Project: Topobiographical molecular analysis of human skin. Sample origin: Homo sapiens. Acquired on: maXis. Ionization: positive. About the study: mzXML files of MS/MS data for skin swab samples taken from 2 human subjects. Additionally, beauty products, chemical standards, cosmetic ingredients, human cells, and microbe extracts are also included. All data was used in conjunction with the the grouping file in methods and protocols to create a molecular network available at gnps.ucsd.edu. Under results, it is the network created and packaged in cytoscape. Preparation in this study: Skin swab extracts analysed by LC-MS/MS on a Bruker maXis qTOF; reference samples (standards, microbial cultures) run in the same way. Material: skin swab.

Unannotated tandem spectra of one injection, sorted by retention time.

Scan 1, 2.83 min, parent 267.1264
{249.1119, 100};{250.1152, 15};{265.1392, 12};{128.0635, 11};{159.0781, 6};{187.0767, 6};{219.1011, 6};{141.0698, 5};{189.0912, 5};{217.0848, 5};{144.0579, 5};{204.0791, 5};{231.1010, 5};{145.0650, 5}

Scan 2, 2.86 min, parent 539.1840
{181.0491, 100};{197.0795, 25};{343.1027, 16};{325.0973, 15};{199.0611, 14};{140.0476, 12};{267.1553, 11};{154.0599, 10};{137.0623, 9};{219.1018, 9};{375.1467, 9};{151.0388, 8};{253.0451, 7};{446.1457, 7}

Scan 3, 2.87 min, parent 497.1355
{181.0502, 100};{182.0527, 18};{199.0599, 17};{325.0932, 16};{343.1042, 15};{123.0451, 10};{267.1570, 9};{110.0339, 7};{297.1440, 6};{344.1011, 6};{335.0681, 6};{337.1176, 6};{155.0701, 6};{339.1088, 5}

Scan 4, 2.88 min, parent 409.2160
{247.0851, 100};{248.0909, 30};{265.0951, 28};{129.0216, 18};{219.0901, 18};{131.0415, 16};{149.0466, 15};{363.2012, 15};{201.0844, 10};{364.2017, 10};{272.1141, 9};{157.0521, 9};{175.0669, 9};{331.1535, 8}

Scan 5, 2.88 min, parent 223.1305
{163.1333, 100};{223.1269, 53};{214.1243, 22};{177.0936, 11};{221.1107, 10};{164.1357, 10};{107.0728, 10};{201.0792, 9};{151.0734, 7};{123.0848, 7};{189.0945, 7};{202.0831, 7};{207.1709, 6};{209.1550, 6}

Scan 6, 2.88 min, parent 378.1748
{378.1694, 100};{235.0627, 68};{334.1401, 60};{217.0509, 48};{335.1489, 16};{208.0394, 16};{191.0399, 14};{376.1674, 14};{298.1108, 13};{165.0172, 12};{116.9611, 11};{218.0582, 10};{322.1058, 10};{163.1347, 10}

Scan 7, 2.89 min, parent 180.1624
{163.1336, 100};{107.0703, 70};{154.0751, 45};{126.0443, 21};{164.1372, 19};{101.0972, 16};{175.0668, 14};{128.0614, 13};{163.0260, 12};{145.0196, 12};{157.0556, 11};{102.1016, 8};{104.0305, 8};{153.0698, 8}

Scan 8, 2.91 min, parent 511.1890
{267.1568, 100};{181.0499, 76};{343.1015, 23};{182.0541, 13};{268.1637, 11};{199.0610, 8};{153.0538, 7};{163.0733, 7};{138.0299, 5};{283.0841, 5};{259.0968, 5};{167.0693, 5};{189.0944, 5};{125.0604, 4}

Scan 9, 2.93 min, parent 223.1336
{214.1207, 100};{160.0748, 64};{205.1183, 56};{151.0654, 53};{219.0838, 47};{163.1325, 43};{123.0795, 42};{164.1328, 38};{107.0699, 36};{124.0829, 29};{207.1421, 29};{152.0667, 27};{179.0929, 27};{115.0518, 26}

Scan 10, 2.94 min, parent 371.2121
{209.1532, 100};{133.0996, 42};{369.2254, 31};{191.1432, 26};{210.1554, 25};{137.0964, 21};{145.0484, 18};{105.0647, 14};{151.1082, 13};{149.1316, 13};{150.1338, 9};{193.1552, 9};{138.0998, 9};{142.0768, 8}

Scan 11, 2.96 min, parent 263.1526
{227.1268, 100};{245.1382, 58};{171.1010, 53};{125.0957, 48};{189.1126, 34};{209.1525, 12};{172.1073, 11};{182.1035, 10};{191.1417, 10};{109.1001, 9};{107.0856, 9};{143.1051, 8};{153.0919, 8};{173.1305, 8}

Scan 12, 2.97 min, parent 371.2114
{133.1009, 100};{191.1431, 86};{209.1540, 38};{137.0965, 34};{369.2215, 31};{237.1423, 25};{135.0788, 19};{149.1311, 15};{192.1443, 14};{121.1004, 13};{122.0722, 12};{91.0542, 9};{107.0882, 9};{149.0566, 9}

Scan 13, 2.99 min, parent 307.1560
{307.1516, 100};{211.0705, 9};{263.1073, 7};{305.1354, 7};{289.1400, 6};{227.0569, 5};{265.1412, 5};{275.1267, 5};{189.0755, 5};{217.1641, 5};{179.0708, 5};{224.1692, 5};{284.1126, 5};{295.0774, 5}

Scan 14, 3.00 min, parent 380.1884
{248.1404, 100};{249.1418, 16};{150.0651, 14};{149.0570, 6};{162.0688, 5};{319.0993, 5};{380.1859, 4};{153.1058, 3};{250.1444, 3};{310.0819, 3};{106.0403, 3};{278.1027, 3};{293.1360, 3};{166.0576, 3}

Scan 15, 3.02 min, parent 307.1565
{305.1338, 100};{287.1230, 33};{155.0652, 28};{247.0842, 28};{105.0333, 25};{149.1003, 25};{165.0649, 25};{225.1316, 25};{107.0869, 24};{170.9944, 24};{149.1319, 23};{146.0331, 22};{276.0837, 22};{154.0099, 21}

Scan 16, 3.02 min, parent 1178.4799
{603.2051, 100};{598.2472, 25};{265.1067, 21};{604.2098, 20};{205.0853, 15};{419.1692, 12};{235.0980, 11};{441.1497, 10};{599.2546, 10};{266.1111, 8};{217.0861, 8};{401.1623, 6};{218.0896, 5};{440.1402, 4}

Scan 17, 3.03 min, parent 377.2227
{171.1016, 100};{189.1126, 85};{125.0964, 11};{172.1053, 9};{190.1146, 9};{179.0689, 5};{97.1021, 5};{193.0833, 5};{375.1984, 4};{173.1069, 2};{107.0850, 2};{117.0689, 2};{126.1013, 2};{153.0892, 2}

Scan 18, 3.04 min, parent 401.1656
{211.0941, 100};{383.1562, 13};{401.1703, 10};{212.0976, 10};{217.0854, 9};{399.1877, 7};{330.1132, 6};{167.0686, 5};{351.1258, 4};{381.1728, 4};{384.1761, 4};{331.1124, 4};{226.0692, 3};{195.0625, 3}

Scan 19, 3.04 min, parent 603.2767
{415.1653, 100};{245.0703, 45};{227.0591, 42};{209.0486, 23};{416.1668, 20};{263.0819, 20};{265.1067, 6};{246.0710, 5};{417.1721, 5};{228.0631, 4};{153.0214, 4};{181.0486, 4};{205.0874, 3};{281.0914, 3}

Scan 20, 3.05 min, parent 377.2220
{189.1123, 100};{171.1022, 77};{172.1038, 21};{125.0949, 17};{179.0726, 11};{375.1809, 10};{247.0858, 9};{285.1353, 8};{190.1160, 7};{191.1148, 7};{248.0823, 7};{211.0953, 7};{107.0871, 7};{135.0772, 6}

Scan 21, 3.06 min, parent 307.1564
{307.1524, 100};{305.1323, 8};{289.1386, 7};{247.0861, 5};{105.0699, 5};{181.1208, 5};{163.0430, 5};{197.9051, 5};{209.1184, 5};{107.0766, 5};{129.0211, 5};{148.1211, 5};{253.1748, 5};{200.9654, 4}

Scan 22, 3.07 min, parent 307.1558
{305.1376, 100};{247.0880, 84};{249.1063, 67};{179.1035, 41};{265.0957, 41};{128.0608, 40};{135.1141, 38};{167.0734, 36};{193.9782, 36};{201.0808, 36};{109.1042, 35};{270.9050, 35};{299.0415, 35};{89.0404, 32}

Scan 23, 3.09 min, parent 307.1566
{305.1346, 100};{289.1372, 76};{247.0852, 69};{125.0970, 67};{249.1698, 62};{291.1895, 62};{222.1106, 60};{137.0948, 55};{237.0188, 55};{248.0883, 52};{134.0208, 50};{181.0484, 50};{265.0824, 50};{268.0980, 50}

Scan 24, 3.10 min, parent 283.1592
{187.1117, 100};{281.1573, 89};{133.0649, 72};{183.1031, 64};{107.0477, 53};{145.1118, 43};{261.9293, 42};{125.0570, 39};{227.0774, 34};{263.0857, 34};{189.1290, 32};{238.0614, 32};{106.0728, 31};{133.0880, 31}

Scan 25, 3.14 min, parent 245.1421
{245.1381, 100};{227.1268, 39};{121.1022, 38};{181.1226, 20};{185.1169, 19};{191.1024, 17};{97.0656, 16};{109.1000, 16};{135.1173, 15};{163.1132, 14};{139.1096, 12};{120.0893, 11};{128.0562, 11};{145.0965, 11}

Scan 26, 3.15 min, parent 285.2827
{283.1500, 100};{253.0868, 29};{165.0690, 16};{154.0746, 9};{265.2528, 9};{209.1469, 9};{254.0900, 8};{103.0700, 7};{234.9976, 7};{97.1044, 7};{167.1197, 6};{250.1530, 6};{95.0827, 6};{107.0488, 6}

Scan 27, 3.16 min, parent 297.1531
{133.0652, 100};{107.0490, 40};{105.0713, 23};{134.0696, 15};{279.1386, 13};{257.2478, 11};{103.0549, 11};{108.0539, 9};{236.1269, 8};{255.2320, 8};{275.2574, 8};{177.0926, 8};{191.1066, 8};{263.1689, 8}

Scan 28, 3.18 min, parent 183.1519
{156.1384, 100};{157.1411, 34};{183.1499, 22};{181.0490, 18};{141.9560, 15};{97.9683, 13};{123.0451, 12};{123.0785, 11};{148.0873, 11};{97.0647, 10};{153.0516, 10};{154.1248, 8};{145.0737, 7};{127.0919, 7}

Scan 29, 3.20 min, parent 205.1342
{205.1318, 100};{178.1200, 65};{117.9358, 17};{193.0822, 16};{161.1319, 13};{194.1113, 12};{136.0865, 10};{137.9646, 10};{176.0935, 10};{202.9403, 10};{145.0976, 9};{196.1247, 9};{107.0829, 9};{91.0534, 8}

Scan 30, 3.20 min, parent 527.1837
{181.0499, 100};{343.1026, 26};{185.0805, 22};{199.0610, 17};{153.0547, 16};{182.0526, 14};{325.0929, 13};{344.1073, 7};{125.0603, 5};{140.0458, 4};{319.1532, 4};{171.0642, 4};{183.0567, 3};{110.0362, 3}

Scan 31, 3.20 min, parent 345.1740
{163.0753, 100};{137.0604, 65};{181.0485, 44};{133.0659, 22};{205.1327, 19};{291.1526, 14};{122.0372, 14};{138.0611, 14};{197.1255, 13};{325.0930, 13};{295.1320, 13};{140.0461, 12};{189.0863, 12};{327.1574, 12}

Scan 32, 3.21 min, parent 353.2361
{351.1779, 100};{163.1173, 65};{335.2063, 61};{295.0517, 51};{197.0139, 49};{313.0527, 42};{134.9779, 38};{327.1101, 37};{330.2098, 37};{137.0624, 35};{294.1694, 35};{143.0976, 34};{159.0817, 34};{226.9818, 34}

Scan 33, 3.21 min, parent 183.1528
{181.0495, 100};{156.1392, 70};{153.0534, 26};{125.0601, 9};{171.0648, 8};{157.1418, 8};{97.9913, 7};{123.0093, 7};{181.1211, 7};{154.0644, 6};{97.9716, 6};{95.0135, 5};{141.9583, 5};{157.0196, 5}

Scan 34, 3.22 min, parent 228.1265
{149.0598, 100};{105.0341, 34};{150.0625, 20};{211.0984, 5};{127.1165, 4};{215.0215, 4};{106.0348, 4};{180.0760, 3};{163.9418, 3};{147.0799, 2};{160.9931, 2};{191.1381, 2};{104.1021, 2};{147.0558, 2}

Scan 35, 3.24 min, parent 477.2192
{297.1494, 100};{279.1377, 62};{298.1501, 33};{280.1435, 18};{251.1052, 17};{237.0889, 13};{243.1136, 11};{224.0810, 11};{210.0696, 11};{211.0776, 10};{165.0697, 10};{267.1584, 9};{233.0989, 9};{225.0922, 8}

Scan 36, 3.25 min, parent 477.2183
{297.1478, 100};{279.1372, 68};{151.0391, 19};{298.1519, 19};{237.0894, 18};{280.1421, 14};{199.0762, 13};{223.0731, 11};{405.1618, 11};{315.1585, 10};{251.1032, 10};{313.0947, 9};{211.0738, 9};{195.0850, 8}

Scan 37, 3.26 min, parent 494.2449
{151.0386, 100};{313.0916, 45};{185.0815, 44};{169.0492, 39};{295.0823, 23};{153.0523, 18};{297.1489, 16};{154.0611, 15};{152.0428, 14};{125.0584, 12};{275.0920, 10};{123.0431, 10};{139.0407, 9};{141.0572, 9}

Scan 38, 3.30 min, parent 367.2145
{365.1372, 100};{251.1250, 93};{309.1682, 80};{365.1935, 62};{252.1302, 35};{365.2277, 35};{291.1573, 35};{293.1371, 30};{310.1712, 27};{349.1980, 22};{173.2143, 18};{194.0919, 18};{333.1754, 17};{183.0992, 16}

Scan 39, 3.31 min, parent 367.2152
{365.1353, 100};{251.1262, 96};{365.1934, 87};{309.1673, 42};{175.0761, 20};{135.0829, 18};{291.1578, 17};{307.1623, 17};{279.1114, 15};{100.1126, 15};{182.9019, 15};{284.1494, 15};{135.1143, 14};{205.0673, 14}

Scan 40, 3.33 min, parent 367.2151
{251.1241, 100};{365.1920, 98};{365.1374, 83};{309.1678, 57};{349.2009, 27};{252.1184, 23};{308.1557, 23};{234.1233, 22};{195.0979, 18};{294.1477, 17};{143.0834, 17};{240.1430, 17};{326.3520, 17};{96.0878, 16}

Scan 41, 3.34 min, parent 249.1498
{249.1473, 100};{230.0460, 13};{219.0990, 9};{210.0424, 7};{119.0851, 7};{208.0934, 7};{208.9863, 7};{225.0839, 7};{102.0474, 7};{234.1150, 7};{115.0732, 6};{118.0006, 6};{123.0466, 6};{91.0515, 6}

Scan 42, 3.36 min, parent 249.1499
{191.1038, 100};{214.0793, 83};{226.0602, 74};{129.0708, 71};{235.1077, 71};{232.1418, 69};{105.0679, 66};{123.0488, 66};{145.0617, 66};{189.0918, 66};{229.1178, 66};{103.9724, 63};{161.0646, 60};{204.1004, 60}

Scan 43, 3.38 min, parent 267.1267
{178.1008, 100};{265.1443, 88};{165.0597, 82};{151.0764, 80};{210.0860, 69};{179.1039, 66};{193.0845, 62};{221.0831, 62};{152.0858, 59};{249.1140, 59};{166.0628, 51};{189.1081, 51};{208.0711, 50};{166.0950, 49}

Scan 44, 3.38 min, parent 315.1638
{279.1376, 100};{211.0746, 34};{149.0594, 25};{280.1435, 21};{225.0903, 16};{297.1450, 15};{237.0921, 14};{105.0334, 13};{141.0737, 12};{107.0504, 9};{313.1649, 9};{150.0606, 9};{117.0737, 8};{152.0423, 7}

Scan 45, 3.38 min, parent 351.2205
{235.0955, 100};{293.1375, 67};{349.1591, 35};{333.2092, 29};{128.0158, 24};{125.0949, 20};{133.1088, 19};{241.0988, 18};{202.0773, 17};{252.1256, 17};{349.1931, 17};{175.1137, 16};{185.0455, 15};{195.0981, 15}

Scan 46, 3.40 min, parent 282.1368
{223.0940, 100};{107.0507, 29};{187.1114, 24};{224.0980, 20};{133.0663, 15};{227.1285, 14};{161.1007, 13};{247.1718, 12};{209.0646, 12};{147.0849, 11};{240.0535, 9};{194.0946, 9};{141.1021, 9};{161.0638, 8}

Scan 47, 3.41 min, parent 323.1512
{321.1639, 100};{285.2812, 59};{321.2014, 44};{183.1074, 40};{303.0726, 40};{305.1370, 40};{195.0735, 37};{234.0752, 35};{141.1186, 33};{289.1833, 33};{191.1064, 32};{117.0715, 31};{188.0270, 31};{159.1217, 29}

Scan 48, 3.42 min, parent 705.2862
{181.0499, 100};{343.1029, 42};{182.0514, 16};{199.0617, 12};{137.0599, 10};{345.1120, 7};{153.0581, 7};{155.0725, 7};{131.0842, 6};{327.1533, 6};{328.1680, 6};{252.0498, 6};{145.0688, 6};{325.0909, 6}

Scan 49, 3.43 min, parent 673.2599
{181.0499, 100};{331.1522, 24};{343.1023, 22};{332.1557, 16};{153.0542, 14};{182.0531, 12};{343.1462, 10};{287.1310, 7};{325.0907, 7};{313.0903, 6};{201.0650, 6};{140.0446, 6};{177.0872, 6};{199.0601, 5}

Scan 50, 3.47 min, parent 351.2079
{349.1969, 100};{171.0665, 93};{349.1660, 72};{170.0571, 70};{253.1086, 49};{225.1114, 40};{154.1246, 39};{181.1334, 39};{349.1204, 34};{211.0984, 33};{333.2038, 33};{271.1608, 32};{140.0462, 31};{280.1055, 30}

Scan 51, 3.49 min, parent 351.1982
{171.0640, 100};{181.1344, 82};{349.1542, 55};{349.1954, 49};{139.0410, 30};{127.0383, 26};{334.2179, 26};{154.1221, 26};{226.1135, 25};{130.0236, 22};{288.1549, 21};{98.0604, 20};{111.0421, 19};{170.0595, 19}

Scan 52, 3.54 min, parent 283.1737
{107.0493, 100};{189.1274, 32};{108.0531, 11};{147.0819, 8};{133.0644, 7};{211.0774, 6};{265.1571, 6};{190.1305, 5};{223.0950, 3};{267.1564, 3};{107.0837, 3};{212.0749, 3};{111.0777, 2};{273.1712, 2}

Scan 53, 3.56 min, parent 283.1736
{107.0490, 100};{189.1253, 24};{283.1702, 22};{133.0670, 11};{281.1468, 9};{108.0554, 8};{281.1763, 8};{225.0924, 7};{123.0473, 7};{223.0954, 7};{147.0813, 6};{125.1350, 6};{265.1651, 6};{139.0504, 5}

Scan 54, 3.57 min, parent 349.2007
{349.1978, 100};{295.1510, 16};{107.0486, 15};{143.0953, 10};{293.1738, 10};{331.1897, 10};{185.1149, 10};{314.1624, 9};{189.1082, 9};{311.1259, 9};{110.0700, 8};{159.1119, 8};{183.1036, 8};{128.0564, 8}

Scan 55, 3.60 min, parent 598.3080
{184.0737, 100};{124.9987, 17};{596.3372, 13};{388.2294, 12};{251.1639, 11};{169.0892, 11};{185.0767, 11};{186.0785, 11};{277.0856, 11};{313.1808, 11};{349.7208, 11};{403.1542, 11};{104.1144, 11};{138.0231, 11}

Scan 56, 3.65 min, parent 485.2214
{485.2153, 100};{483.2571, 30};{231.9662, 7};{283.1789, 7};{163.1039, 7};{278.0925, 7};{387.2591, 7};{148.0775, 7};{268.1049, 7};{348.1126, 7};{394.2420, 7};{147.0415, 7};{228.1125, 7};{267.1519, 7}

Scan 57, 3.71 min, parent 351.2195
{349.1989, 100};{349.1634, 49};{221.0871, 18};{185.1296, 17};{193.1283, 16};{183.0956, 15};{235.0987, 15};{241.1609, 15};{333.2082, 15};{101.0597, 14};{145.1033, 14};{151.0928, 14};{161.1321, 14};{221.1078, 14}

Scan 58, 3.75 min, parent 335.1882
{335.1835, 100};{333.1660, 11};{154.9860, 8};{207.0851, 8};{215.0509, 8};{249.0760, 7};{253.1654, 7};{280.1353, 7};{301.0323, 7};{278.1323, 7};{108.0994, 6};{153.0849, 6};{221.0781, 6};{299.1622, 6}

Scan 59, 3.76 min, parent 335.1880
{333.1669, 100};{271.0884, 67};{298.1518, 67};{119.0872, 57};{280.1950, 55};{199.0955, 53};{106.0381, 49};{301.1011, 49};{171.1041, 47};{289.0699, 47};{172.1013, 45};{199.1684, 45};{213.1192, 45};{301.1736, 45}

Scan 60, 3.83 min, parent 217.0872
{217.0848, 100};{153.1275, 19};{199.1359, 17};{135.1172, 13};{105.0347, 11};{198.0198, 8};{95.0867, 8};{179.0067, 8};{129.0911, 7};{101.0556, 7};{183.1008, 7};{121.1003, 7};{125.0927, 7};{215.0142, 7}
